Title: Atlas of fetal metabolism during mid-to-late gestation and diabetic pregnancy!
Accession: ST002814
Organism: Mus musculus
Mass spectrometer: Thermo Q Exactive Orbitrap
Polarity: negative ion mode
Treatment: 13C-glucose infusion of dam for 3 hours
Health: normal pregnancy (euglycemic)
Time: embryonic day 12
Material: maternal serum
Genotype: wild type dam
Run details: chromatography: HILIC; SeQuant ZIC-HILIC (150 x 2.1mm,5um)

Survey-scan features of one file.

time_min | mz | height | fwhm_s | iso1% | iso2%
10.24 | 200.9848 | 3.1e4 | 13 | - | -
10.24 | 206.0451 | 2.7e4 | 13 | - | -
10.24 | 250.0356 | 2.5e4 | 13 | - | -
10.24 | 166.9557 | 2.2e4 | 13 | - | -
10.24 | 261.0008 | 2.0e4 | 13 | - | -
10.29 | 166.9735 | 3.7e5 | 17 | 9 | -
10.29 | 411.0303 | 2.0e5 | 13 | - | -
10.29 | 216.9171 | 1.7e5 | 13 | - | -
10.29 | 365.1182 | 1.7e5 | 13 | - | -
10.29 | 482.9586 | 1.1e5 | 17 | - | -
10.29 | 270.9242 | 8.5e4 | 13 | - | -
10.29 | 158.9328 | 7.3e4 | 10 | - | -
10.29 | 169.9836 | 6.9e4 | 17 | - | -
10.29 | 282.9517 | 6.8e4 | 16 | - | -
10.29 | 272.9133 | 5.3e4 | 10 | - | -
10.29 | 433.0110 | 4.7e4 | 13 | - | -
10.29 | 257.9907 | 4.3e4 | 20 | - | -
10.29 | 244.9511 | 2.8e4 | 13 | - | -
10.29 | 184.9527 | 2.5e4 | 13 | - | -
10.29 | 175.0231 | 2.4e4 | 17 | - | -
10.29 | 140.0701 | 2.1e4 | 328 | - | -
10.29 | 250.1437 | 1.8e4 | 371 | - | -
10.34 | 264.9413 | 5.9e5 | 13 | - | -
10.34 | 508.9965 | 1.4e5 | 10 | - | -
10.34 | 176.9250 | 7.3e4 | 13 | - | -
10.34 | 79.9550 | 4.4e4 | 13 | - | -
10.34 | 628.9457 | 3.9e4 | 10 | - | -
10.34 | 182.9291 | 3.2e4 | 49 | - | -
10.34 | 284.2663 | 3.1e4 | 384 | - | -
10.34 | 463.0844 | 3.0e4 | 23 | - | -
10.34 | 184.9509 | 3.0e4 | 30 | - | -
10.34 | 218.9428 | 2.9e4 | 27 | - | -
10.34 | 623.8984 | 2.3e4 | 20 | - | -
10.34 | 159.0648 | 1.7e4 | 367 | - | -
10.34 | 441.9593 | 1.7e4 | 16 | - | -
10.40 | 194.8975 | 3.8e5 | 16 | - | -
10.40 | 96.9615 | 1.9e5 | 16 | - | -
10.40 | 194.8553 | 1.9e5 | 16 | - | -
10.40 | 254.9025 | 1.5e5 | 23 | - | -
10.40 | 96.9321 | 1.5e5 | 20 | - | -
10.40 | 138.9689 | 1.5e5 | 16 | - | -
10.40 | 194.9632 | 1.0e5 | 16 | - | -
10.40 | 182.9918 | 6.4e4 | 17 | - | -
10.40 | 112.9593 | 5.2e4 | 398 | - | -
10.40 | 352.8694 | 3.8e4 | 17 | - | -
10.40 | 294.8861 | 3.8e4 | 20 | - | -
10.40 | 182.9735 | 3.5e4 | 377 | - | -
10.40 | 175.9356 | 2.8e4 | 16 | - | -
10.40 | 374.8514 | 2.5e4 | 20 | - | -
10.40 | 142.0493 | 2.4e4 | 381 | - | -
10.40 | 334.8685 | 1.9e4 | 13 | - | -
10.40 | 100.9585 | 1.6e4 | 13 | - | -
10.40 | 142.0857 | 1.5e4 | 360 | - | -
10.40 | 226.9525 | 1.3e4 | 357 | - | -
10.46 | 174.9358 | 6.0e5 | 16 | - | -
10.46 | 292.8936 | 3.5e5 | 13 | - | -
10.46 | 97.9578 | 3.4e5 | 16 | - | -
10.46 | 254.8929 | 3.1e5 | 16 | - | -
10.46 | 176.9153 | 2.9e5 | 16 | - | -
10.46 | 434.8230 | 2.8e5 | 17 | - | -
10.46 | 412.8412 | 2.5e5 | 13 | - | -
10.46 | 218.9036 | 2.2e5 | 20 | - | -
10.46 | 316.8710 | 2.1e5 | 16 | - | -
10.46 | 232.8819 | 2.0e5 | 20 | - | -
10.46 | 406.0131 | 1.8e5 | 20 | - | -
10.46 | 330.8491 | 1.7e5 | 20 | - | -
10.46 | 307.0769 | 1.5e5 | 16 | - | -
10.46 | 79.9555 | 1.3e5 | 10 | - | -
10.46 | 503.9802 | 1.3e5 | 13 | - | -
10.46 | 466.9698 | 1.0e5 | 20 | - | -
10.46 | 183.9975 | 1.0e5 | 27 | - | -
10.46 | 236.8824 | 9.1e4 | 13 | - | -
10.46 | 405.0438 | 8.6e4 | 16 | - | -
10.46 | 252.9134 | 8.4e4 | 16 | - | -
10.46 | 198.9176 | 8.0e4 | 16 | - | -
10.46 | 198.9258 | 6.7e4 | 13 | - | -
10.46 | 374.8413 | 5.7e4 | 13 | - | -
10.46 | 450.7974 | 5.6e4 | 13 | - | -
10.46 | 428.8157 | 5.4e4 | 13 | - | -
10.46 | 414.8376 | 5.0e4 | 13 | - | -
10.46 | 436.8183 | 4.5e4 | 13 | - | -
10.46 | 218.9116 | 4.5e4 | 20 | - | -
10.46 | 217.9074 | 4.5e4 | 20 | - | -
10.46 | 623.9293 | 4.2e4 | 13 | - | -
10.46 | 197.9210 | 4.0e4 | 13 | - | -
10.46 | 256.8889 | 4.0e4 | 13 | - | -
10.46 | 532.7896 | 3.9e4 | 13 | - | -
10.46 | 316.8795 | 3.5e4 | 13 | - | -
10.46 | 525.9608 | 3.4e4 | 13 | - | -
10.46 | 276.8747 | 3.3e4 | 13 | - | -
10.46 | 315.8740 | 3.2e4 | 13 | - | -
10.46 | 332.8458 | 2.9e4 | 13 | - | -
10.46 | 272.9035 | 2.9e4 | 13 | - | -
10.46 | 356.8311 | 2.5e4 | 13 | - | -
10.46 | 205.1583 | 2.4e4 | 233 | - | -
10.46 | 94.9687 | 2.1e4 | 66 | - | -
10.46 | 236.8917 | 1.7e4 | 16 | - | -
10.46 | 180.0652 | 1.6e4 | 205 | - | -
10.46 | 184.9256 | 1.3e4 | 13 | - | -
10.51 | 336.8571 | 4.3e5 | 20 | - | -
10.51 | 369.0036 | 3.1e5 | 37 | 15 | 8
10.51 | 194.9553 | 3.1e5 | 20 | - | -
10.51 | 96.9469 | 1.4e5 | 17 | - | -
10.51 | 96.9453 | 1.0e5 | 20 | - | -
10.51 | 456.8053 | 9.1e4 | 20 | - | -
10.51 | 275.0161 | 6.8e4 | 17 | - | -
10.51 | 539.9811 | 6.7e4 | 13 | - | -
10.51 | 352.8309 | 6.7e4 | 20 | - | -
10.51 | 372.9828 | 4.4e4 | 13 | - | -
10.51 | 367.0085 | 3.7e4 | 37 | - | -
10.51 | 368.0074 | 3.0e4 | 30 | - | -
10.51 | 94.9812 | 2.4e4 | 26 | - | -
10.51 | 408.0082 | 2.3e4 | 27 | - | -
10.51 | 120.9361 | 1.8e4 | 20 | - | -
10.51 | 158.0806 | 1.7e4 | 92 | - | -
10.51 | 221.1809 | 1.5e4 | 33 | - | -
10.51 | 122.0312 | 1.3e4 | 357 | - | -
10.51 | 144.0649 | 1.3e4 | 367 | - | -
10.56 | 175.0143 | 5.5e5 | 17 | - | -
10.56 | 118.9403 | 4.5e5 | 27 | - | -
10.56 | 130.0210 | 2.7e5 | 20 | - | -
10.56 | 176.0177 | 2.2e5 | 20 | - | -
10.56 | 442.0148 | 1.5e5 | 17 | - | -
10.56 | 85.0278 | 1.5e5 | 20 | - | -
10.56 | 308.0465 | 1.4e5 | 30 | - | -
10.56 | 182.9899 | 1.1e5 | 77 | - | -
10.56 | 238.8900 | 8.9e4 | 13 | - | -
10.56 | 115.0020 | 8.3e4 | 401 | - | -
10.56 | 177.0212 | 7.0e4 | 17 | - | -
10.56 | 96.9827 | 6.0e4 | 33 | - | -
10.56 | 394.9649 | 5.0e4 | 17 | 27 | 38
10.56 | 134.9143 | 4.1e4 | 27 | - | -
10.56 | 94.9912 | 3.9e4 | 13 | - | -
10.56 | 488.9521 | 3.4e4 | 23 | - | -
10.56 | 427.9940 | 3.3e4 | 23 | - | -
10.56 | 86.0311 | 3.3e4 | 23 | - | -
10.56 | 296.9202 | 2.9e4 | 27 | - | -
10.56 | 136.9509 | 2.6e4 | 23 | - | -
10.56 | 117.0540 | 2.1e4 | 377 | - | -
10.56 | 94.9889 | 2.0e4 | 81 | - | -
10.56 | 398.9668 | 2.0e4 | 13 | - | -
10.56 | 178.0244 | 1.9e4 | 20 | - | -
10.56 | 258.9904 | 1.9e4 | 23 | - | -
10.56 | 110.0231 | 1.4e4 | 374 | - | -
10.56 | 494.8003 | 1.4e4 | 17 | - | -
10.62 | 216.9168 | 1.8e5 | 13 | - | -
10.62 | 158.9328 | 1.0e5 | 13 | - | -
10.62 | 411.0300 | 7.0e4 | 13 | - | -
10.62 | 184.9657 | 5.9e4 | 20 | - | -
10.62 | 238.1073 | 2.5e4 | 374 | - | -
10.62 | 174.9069 | 2.2e4 | 27 | - | -
10.62 | 173.0670 | 1.7e4 | 17 | - | -
10.62 | 172.9817 | 1.6e4 | 13 | - | -
10.62 | 182.9416 | 1.6e4 | 57 | - | -
10.62 | 88.0024 | 1.5e4 | 367 | - | -
10.62 | 96.9786 | 1.5e4 | 103 | - | -
10.68 | 288.9858 | 2.5e5 | 14 | 30 | 21
10.68 | 310.9676 | 2.4e5 | 17 | 30 | 15
10.68 | 362.9177 | 8.4e4 | 14 | - | -
10.68 | 332.9494 | 3.4e4 | 10 | - | -
10.68 | 128.0701 | 2.4e4 | 27 | - | -
10.68 | 326.9415 | 2.0e4 | 13 | - | -
10.73 | 112.0104 | 3.9e5 | 20 | - | -
10.73 | 191.0485 | 3.3e5 | 17 | - | -
10.73 | 190.9914 | 3.0e5 | 20 | - | -
10.73 | 192.0519 | 1.0e5 | 24 | - | -
10.73 | 193.0554 | 6.6e4 | 24 | - | -
10.73 | 244.9633 | 5.4e4 | 394 | - | -
10.73 | 507.1548 | 5.2e4 | 20 | - | -
10.73 | 166.9737 | 4.9e4 | 20 | - | -
10.73 | 389.0593 | 4.3e4 | 34 | - | -
10.73 | 191.0331 | 4.3e4 | 20 | - | -
10.73 | 371.9728 | 4.0e4 | 17 | - | -
10.73 | 232.9867 | 2.6e4 | 20 | - | -
10.73 | 450.9459 | 2.3e4 | 13 | - | -
10.73 | 107.0486 | 1.6e4 | 374 | - | -
10.73 | 118.9025 | 1.6e4 | 364 | - | -
10.73 | 143.0109 | 1.4e4 | 370 | - | -
10.73 | 282.2790 | 1.3e4 | 167 | - | -
10.73 | 365.9374 | 1.3e4 | 24 | - | -
10.79 | 213.0001 | 5.0e5 | 24 | - | -
10.79 | 406.0301 | 4.5e5 | 13 | - | -
10.79 | 267.9609 | 3.5e5 | 24 | - | -
10.79 | 407.0333 | 3.4e5 | 13 | - | -
10.79 | 87.0070 | 3.3e5 | 13 | - | -
10.79 | 294.9919 | 2.8e5 | 20 | 25 | 20
10.79 | 408.0366 | 2.1e5 | 13 | - | -
10.79 | 113.0137 | 2.0e5 | 17 | - | -
10.79 | 372.9687 | 1.5e5 | 17 | 31 | 21
10.79 | 214.0035 | 1.5e5 | 24 | - | -
10.79 | 182.8971 | 1.3e5 | 30 | - | -
10.79 | 409.0400 | 1.1e5 | 13 | - | -
10.79 | 215.0072 | 9.9e4 | 24 | - | -
10.79 | 478.9586 | 9.6e4 | 13 | 38 | -
10.79 | 182.9546 | 9.6e4 | 95 | - | -
10.79 | 293.9960 | 8.5e4 | 17 | - | -
10.79 | 114.0171 | 8.3e4 | 13 | - | -
10.79 | 217.0141 | 8.2e4 | 17 | - | -
10.79 | 421.0005 | 7.6e4 | 13 | - | -
10.79 | 427.0081 | 7.5e4 | 17 | - | -
